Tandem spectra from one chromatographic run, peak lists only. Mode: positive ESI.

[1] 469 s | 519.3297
128.9520 77 / 363.1756 43 / 519.3307 999

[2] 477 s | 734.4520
89.0592 60 / 128.9541 83 / 177.1102 52 / 734.4533 999

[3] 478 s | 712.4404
89.0596 46 / 133.0872 67 / 712.4372 999

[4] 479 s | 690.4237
128.9530 47 / 520.2679 55 / 550.5558 66 / 552.5415 52 / 690.4214 999

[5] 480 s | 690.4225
128.9517 44 / 133.0871 69 / 277.2219 32 / 550.5542 48 / 552.5356 36 / 690.4255 999

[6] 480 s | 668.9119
128.9535 59 / 668.9139 999

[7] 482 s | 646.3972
133.0849 30 / 643.9174 31 / 644.0107 29 / 646.3972 999

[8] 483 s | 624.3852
477.9901 47 / 540.0065 120 / 558.0174 38 / 622.0291 999 / 624.3863 33

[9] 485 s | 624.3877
477.9894 50 / 540.0059 121 / 558.0174 44 / 622.0289 999

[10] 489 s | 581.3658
579.8429 43 / 581.3651 999

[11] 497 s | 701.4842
184.0766 74 / 564.5376 43 / 701.4805 999

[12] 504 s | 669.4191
128.9570 46 / 327.2265 55 / 667.4009 54 / 669.4180 999

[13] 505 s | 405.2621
107.0879 32 / 293.1405 30 / 321.2096 38 / 339.2232 39 / 360.3217 115 / 405.2613 999

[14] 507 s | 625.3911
393.9712 38 / 477.9891 46 / 540.0060 122 / 558.0202 39 / 622.0293 999 / 623.0324 238 / 625.3946 44

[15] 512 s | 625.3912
475.9923 30 / 477.9905 44 / 540.0058 129 / 541.0081 32 / 558.0195 35 / 622.0287 999 / 623.0322 272 / 625.3922 46

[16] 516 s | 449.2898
80.9484 67 / 184.8915 125 / 447.2858 52 / 449.2896 999

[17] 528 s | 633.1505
149.0447 35 / 207.0358 26 / 209.0293 35 / 223.0613 66 / 224.0690 39 / 225.0428 35 / 268.9913 37 / 281.0487 85 / 283.0539 23 / 285.0072 26 / 301.0594 44 / 329.2417 23 / 355.0717 94 / 356.0735 37 / 357.0660 121 / 358.0736 33 / 371.1042 24 / 373.1003 39 / 633.1501 999

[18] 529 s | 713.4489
306.2786 54 / 329.2455 52 / 711.4380 314 / 711.5322 52 / 711.9330 241 / 713.4457 999

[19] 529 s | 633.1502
73.0489 23 / 223.0655 56 / 224.0658 26 / 225.0612 49 / 267.0030 36 / 268.0011 33 / 268.9935 28 / 281.0532 45 / 282.0511 39 / 283.0512 53 / 285.0127 30 / 287.0094 29 / 299.0647 31 / 301.0591 46 / 343.0178 28 / 355.0707 72 / 356.0707 57 / 357.0684 134 / 358.0701 41 / 361.0367 22 / 373.1010 41 / 633.1512 999

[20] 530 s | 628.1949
147.0643 87 / 207.0346 218 / 223.0629 636 / 224.0628 144 / 225.0442 107 / 267.0001 339 / 267.9968 85 / 281.0524 362 / 282.0541 71 / 285.0109 232 / 286.0089 93 / 299.0623 237 / 341.0176 225 / 355.0701 999 / 356.0729 325 / 357.0695 155 / 359.0301 154 / 371.0994 161 / 373.0956 63 / 429.0872 91 / 625.3925 488 / 626.3996 244

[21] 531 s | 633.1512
207.0298 36 / 223.0613 37 / 225.0631 47 / 283.0523 40 / 286.0038 36 / 299.0573 60 / 300.0673 45 / 355.0681 42 / 356.0740 63 / 357.0699 127 / 358.0663 53 / 373.0995 45 / 630.8745 38 / 631.4448 37 / 633.1500 999

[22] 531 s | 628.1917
73.0473 48 / 140.0650 44 / 184.8899 44 / 207.0331 78 / 223.0634 167 / 225.0430 55 / 244.8461 43 / 267.0014 105 / 268.0024 57 / 281.0518 148 / 285.0067 120 / 299.0651 88 / 341.0138 77 / 342.0179 36 / 355.0672 291 / 356.0749 95 / 357.0687 172 / 359.0285 77 / 371.0955 42 / 625.0229 40 / 625.3896 999 / 626.3962 443

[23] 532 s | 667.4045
667.3982 999

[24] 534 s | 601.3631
121.0633 39 / 233.1903 41 / 598.4501 44 / 599.4442 64 / 601.3654 999

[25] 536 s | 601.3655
184.8844 45 / 277.2190 46 / 598.4555 44 / 601.3622 999

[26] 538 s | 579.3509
184.8875 56 / 558.4575 57 / 579.3507 999

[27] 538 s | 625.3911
393.9706 32 / 477.9908 54 / 540.0073 125 / 558.0173 44 / 622.0288 999 / 623.0314 260 / 625.3917 54

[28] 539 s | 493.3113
362.7731 45 / 493.3149 999

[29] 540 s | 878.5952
210.1184 22 / 254.2164 16 / 255.2169 13 / 878.5966 999

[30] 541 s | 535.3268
184.8897 133 / 185.8903 102 / 242.8463 84 / 282.2815 263 / 496.3037 95 / 535.3275 999

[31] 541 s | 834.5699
815.5964 10 / 834.5716 999

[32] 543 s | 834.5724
184.0761 22 / 834.5674 999

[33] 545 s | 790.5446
177.1170 17 / 184.0733 30 / 421.2321 12 / 790.5436 999

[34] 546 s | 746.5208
164.9198 12 / 184.8880 11 / 242.8473 10 / 746.5193 999

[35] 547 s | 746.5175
184.8872 16 / 746.5180 999

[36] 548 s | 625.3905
475.9963 31 / 477.9895 56 / 540.0061 122 / 558.0166 35 / 622.0292 999 / 623.0322 234 / 625.3943 64

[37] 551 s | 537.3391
128.9538 31 / 184.8894 103 / 281.2972 30 / 282.2797 166 / 283.2830 74 / 299.3086 37 / 537.3380 999

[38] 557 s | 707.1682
184.8865 16 / 223.0668 14 / 266.9995 21 / 282.0564 16 / 287.0127 28 / 299.0650 13 / 343.0166 30 / 355.0742 29 / 356.0706 28 / 357.0675 79 / 371.1014 13 / 373.0989 19 / 431.0851 15 / 432.0912 13 / 552.6959 14 / 707.1700 999

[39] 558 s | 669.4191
80.9496 57 / 221.0860 68 / 225.0403 33 / 266.9949 36 / 281.0504 42 / 341.0178 192 / 342.0211 48 / 343.0150 61 / 355.0703 91 / 355.2637 36 / 359.0296 62 / 429.0870 82 / 669.4174 999

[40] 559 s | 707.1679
149.0472 26 / 184.8897 28 / 216.9229 34 / 223.0602 50 / 269.0009 31 / 281.0558 44 / 283.0486 42 / 343.0071 31 / 346.7925 27 / 356.0738 27 / 357.0691 58 / 373.1035 27 / 427.3199 34 / 707.1691 999

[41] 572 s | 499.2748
184.8879 121 / 332.0963 36 / 497.2802 50 / 499.2746 999

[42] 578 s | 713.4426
355.2596 36 / 710.1644 38 / 713.4449 999

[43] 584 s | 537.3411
80.9478 15 / 142.9378 26 / 184.8898 23 / 242.8432 25 / 282.2797 136 / 283.2856 38 / 299.3020 27 / 346.7888 14 / 355.0694 23 / 361.2370 14 / 499.2711 25 / 537.3403 999

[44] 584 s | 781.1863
223.0635 34 / 225.0615 32 / 267.0013 32 / 281.0486 38 / 282.0488 27 / 283.0534 44 / 299.0652 35 / 300.0662 33 / 301.0638 37 / 342.0208 30 / 355.0660 104 / 356.0785 60 / 357.0692 139 / 358.0700 58 / 371.1015 35 / 372.1067 34 / 373.0979 43 / 431.1014 38 / 587.5520 27 / 625.4230 30 / 781.1896 999

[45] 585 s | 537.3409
71.0883 15 / 80.9483 14 / 142.0588 13 / 142.9382 17 / 184.8878 49 / 196.8652 13 / 256.2690 15 / 281.2904 15 / 282.2806 163 / 283.2816 43 / 299.3060 36 / 311.2909 22 / 408.7831 14 / 499.2771 40 / 537.3392 999

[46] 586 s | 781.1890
216.9226 61 / 223.0638 96 / 266.9998 54 / 342.0163 83 / 355.0720 78 / 356.0708 112 / 357.0682 138 / 371.1035 58 / 427.3163 55 / 625.4111 57 / 779.5679 53 / 781.1874 999

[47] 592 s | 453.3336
80.9479 52 / 184.8894 134 / 187.0362 999 / 188.0412 45 / 242.8511 39 / 450.2938 314 / 451.2935 79 / 453.3335 57

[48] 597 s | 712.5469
147.1143 106 / 149.1316 102 / 161.1366 107 / 163.1507 95 / 184.8897 97 / 215.1821 173 / 245.1555 201 / 259.1698 146 / 273.1847 107 / 309.2579 960 / 310.2632 197 / 319.2435 148 / 337.2528 577 / 338.2549 315 / 355.2650 999 / 356.2657 295 / 412.2827 148 / 430.2944 469 / 431.3004 171 / 709.5283 246 / 710.1629 134 / 710.5294 123

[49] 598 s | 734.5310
216.9313 50 / 734.5328 999

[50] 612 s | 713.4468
80.9494 30 / 201.1623 26 / 206.8959 27 / 258.8183 43 / 339.2651 55 / 414.3007 131 / 415.3041 30 / 710.5334 137 / 711.1531 29 / 711.4509 33 / 711.5223 233 / 713.4441 999

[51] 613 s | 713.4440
123.1150 30 / 135.1203 40 / 175.1484 43 / 187.1481 29 / 211.1484 87 / 215.1812 80 / 216.9211 35 / 229.1543 47 / 243.1761 54 / 252.1615 46 / 278.1753 28 / 304.1947 63 / 321.2633 41 / 322.2575 29 / 339.2680 247 / 340.2739 75 / 414.3004 732 / 415.3048 181 / 710.5396 239 / 711.4333 29 / 711.5330 260 / 713.4423 999

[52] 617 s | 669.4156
216.9206 20 / 629.3695 26 / 667.4852 31 / 669.4191 999

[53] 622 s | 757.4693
216.9240 87 / 226.9503 65 / 254.8241 46 / 699.4916 59 / 700.4836 47 / 757.4705 999

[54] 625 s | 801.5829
216.9214 28 / 801.5834 999

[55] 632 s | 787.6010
187.0362 999 / 188.0392 72 / 216.9235 55 / 226.9505 78 / 237.0799 41 / 341.0213 42 / 623.5533 174 / 785.1926 43 / 785.5724 59 / 787.5988 599

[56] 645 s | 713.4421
208.8907 27 / 216.9253 28 / 226.9510 45 / 713.4475 999

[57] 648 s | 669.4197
90.9743 21 / 132.9885 18 / 158.9643 14 / 216.9242 14 / 226.9510 15 / 669.4180 999

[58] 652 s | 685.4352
685.2968 6 / 685.4352 999

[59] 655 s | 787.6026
124.0875 177 / 125.0834 31 / 126.1018 30 / 187.0367 999 / 216.9224 77 / 226.9530 32 / 623.5563 122 / 624.5461 31 / 784.1741 31 / 784.5236 30 / 787.5994 380

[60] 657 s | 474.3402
208.0412 137 / 209.0472 44 / 471.3256 33 / 474.3409 999

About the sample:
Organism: Homo sapiens
Mass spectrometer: maXis
Study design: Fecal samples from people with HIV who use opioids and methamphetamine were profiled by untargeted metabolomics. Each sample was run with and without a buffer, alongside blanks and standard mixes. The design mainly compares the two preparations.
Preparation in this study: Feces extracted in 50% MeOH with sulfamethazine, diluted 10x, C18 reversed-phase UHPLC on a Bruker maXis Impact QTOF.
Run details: extract: 50% methanol; clinical group: HIV infection with opioid and methamphetamine addiction; treatment: with buffer; material: feces; method: C18 RP-UHPLC, Bruker maXis Impact
Project: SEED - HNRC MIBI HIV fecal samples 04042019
